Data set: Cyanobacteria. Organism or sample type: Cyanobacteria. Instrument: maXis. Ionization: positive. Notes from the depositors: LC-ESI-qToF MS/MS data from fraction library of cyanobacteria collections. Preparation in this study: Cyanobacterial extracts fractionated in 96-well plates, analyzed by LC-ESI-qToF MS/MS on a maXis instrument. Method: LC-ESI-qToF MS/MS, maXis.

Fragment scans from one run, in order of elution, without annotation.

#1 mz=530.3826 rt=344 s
(339.2907, 999); (195.0010, 539); (176.9922, 297); (441.2377, 191); (442.2184, 191); (340.2883, 166); (373.2267, 164); (94.9647, 155); (412.8421, 150); (352.2682, 147); (528.2682, 147); (396.8062, 144); (339.3492, 142); (385.2289, 139); (427.1449, 139); (163.1435, 133); (144.1505, 130); (424.6560, 130); (198.9736, 128); (348.9628, 128); (403.1345, 128); (436.2790, 128)

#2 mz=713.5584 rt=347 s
(567.3504, 999); (624.8250, 804); (289.1858, 767); (616.7426, 731); (414.8178, 719); (151.1361, 621); (283.1730, 609); (417.2127, 609); (432.8772, 609); (277.1505, 585); (240.8313, 572); (388.2229, 572); (708.2134, 572); (149.0923, 560); (268.0980, 560); (431.0490, 560); (710.8480, 560); (226.9510, 548); (291.1690, 548); (439.1873, 548); (570.2278, 548); (435.2156, 524)

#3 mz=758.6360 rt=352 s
(512.8107, 999); (512.3107, 972); (513.3060, 184); (513.8157, 152); (266.1467, 128); (431.7872, 117); (515.3160, 108); (511.1020, 92); (267.1378, 83); (358.1120, 81); (313.2626, 79); (394.1984, 73); (620.1877, 69); (390.1666, 68); (337.1425, 67); (488.2989, 65); (209.1175, 63); (310.9141, 61); (432.2939, 61); (348.1718, 60); (375.2252, 60); (694.2066, 60)

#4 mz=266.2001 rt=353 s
(233.1884, 999); (156.0360, 644); (149.0930, 637); (215.1784, 612); (137.1268, 591); (135.1149, 487); (163.1114, 451); (109.0987, 422); (195.1351, 401); (147.0273, 390); (151.1434, 319); (95.0843, 304); (178.1295, 297); (107.0837, 286); (149.1309, 283); (177.1243, 279); (133.0987, 272); (191.1776, 269); (121.0968, 261); (160.0596, 240); (234.1898, 226); (131.0917, 218)

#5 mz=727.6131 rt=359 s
(182.1921, 999); (583.6634, 999); (415.1493, 946); (373.9106, 929); (493.2136, 911); (384.1780, 894); (257.0880, 859); (654.4266, 859); (313.2809, 842); (414.2172, 842); (612.7994, 824); (723.9001, 824); (319.0649, 806); (377.2004, 806); (666.9695, 789); (393.0719, 771); (533.3289, 771); (213.1217, 754); (383.9674, 754); (578.3196, 754); (341.2244, 736); (419.1164, 736)

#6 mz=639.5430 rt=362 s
(342.0995, 999); (335.1233, 915); (319.1819, 799); (534.4503, 610); (510.8074, 600); (403.1731, 578); (366.1314, 568); (275.9879, 547); (234.9006, 536); (153.1263, 526); (157.0994, 526); (440.2480, 526); (456.1863, 526); (142.0621, 515); (215.0813, 515); (263.1573, 515); (201.1080, 505); (321.1689, 505); (556.3303, 505); (183.1009, 494); (575.5990, 494); (510.3218, 484)

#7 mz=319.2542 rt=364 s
(266.1455, 999); (301.1777, 966); (317.2073, 512); (279.1505, 504); (302.1824, 336); (147.1163, 299); (147.0343, 283); (275.1566, 254); (207.0959, 221); (280.1366, 217); (183.1686, 213); (192.0655, 213); (219.1696, 209); (244.1345, 205); (253.1024, 201); (285.2158, 201); (261.0796, 197); (277.2049, 184); (290.9309, 184); (156.0364, 180); (177.0950, 180); (208.1340, 180)

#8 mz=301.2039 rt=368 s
(279.1520, 999); (156.0324, 281); (280.1512, 274); (131.0042, 235); (299.1925, 194); (188.0649, 185); (150.8130, 153); (226.0878, 123); (208.9730, 121); (220.0246, 121); (279.0847, 121); (262.1577, 116); (187.0838, 114); (147.0267, 110); (220.9436, 110); (171.1704, 107); (230.8436, 107); (139.1104, 105); (140.1380, 105); (254.0592, 105); (59.8877, 103); (233.0622, 103)

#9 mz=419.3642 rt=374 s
(279.1587, 999); (231.1425, 914); (303.2161, 881); (131.0843, 864); (275.8520, 864); (375.8750, 864); (285.9649, 847); (232.0935, 830); (293.1406, 813); (248.1489, 762); (280.1524, 762); (350.8860, 762); (149.0095, 745); (335.1922, 745); (352.9281, 745); (353.1973, 745); (137.0056, 728); (235.8591, 728); (109.0978, 694); (177.0150, 694); (200.0930, 694); (417.1743, 694)

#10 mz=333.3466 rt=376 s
(313.2790, 999); (239.2352, 890); (117.0773, 695); (331.2305, 695); (238.0986, 682); (240.2681, 573); (224.9069, 548); (279.1499, 536); (315.2754, 524); (222.1501, 500); (291.2016, 500); (321.2149, 500); (177.1294, 475); (95.0816, 463); (220.9283, 451)

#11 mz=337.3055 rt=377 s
(177.1234, 999); (195.1351, 161); (195.0983, 150); (335.1273, 112); (166.0952, 103); (279.1501, 102); (178.1241, 91); (296.2562, 90); (335.2155, 85); (319.2223, 77); (335.2865, 75); (208.1390, 71); (123.9675, 68); (207.1382, 68); (105.0575, 64); (161.0979, 63); (235.1274, 63); (291.7043, 63); (249.1025, 62); (51.0047, 61); (177.1632, 61); (223.9200, 61)

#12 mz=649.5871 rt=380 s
(351.2474, 999); (566.3582, 594); (226.9528, 537); (103.0416, 500); (543.9736, 500); (515.5582, 490); (175.1215, 481); (438.2993, 481); (215.1334, 471); (482.8017, 462); (147.0795, 443); (292.1667, 443); (463.7272, 443); (556.5264, 443); (312.1978, 434); (245.1483, 415); (302.1598, 415); (614.6999, 415); (292.9155, 405); (575.1492, 405); (407.2385, 396); (539.2864, 396)
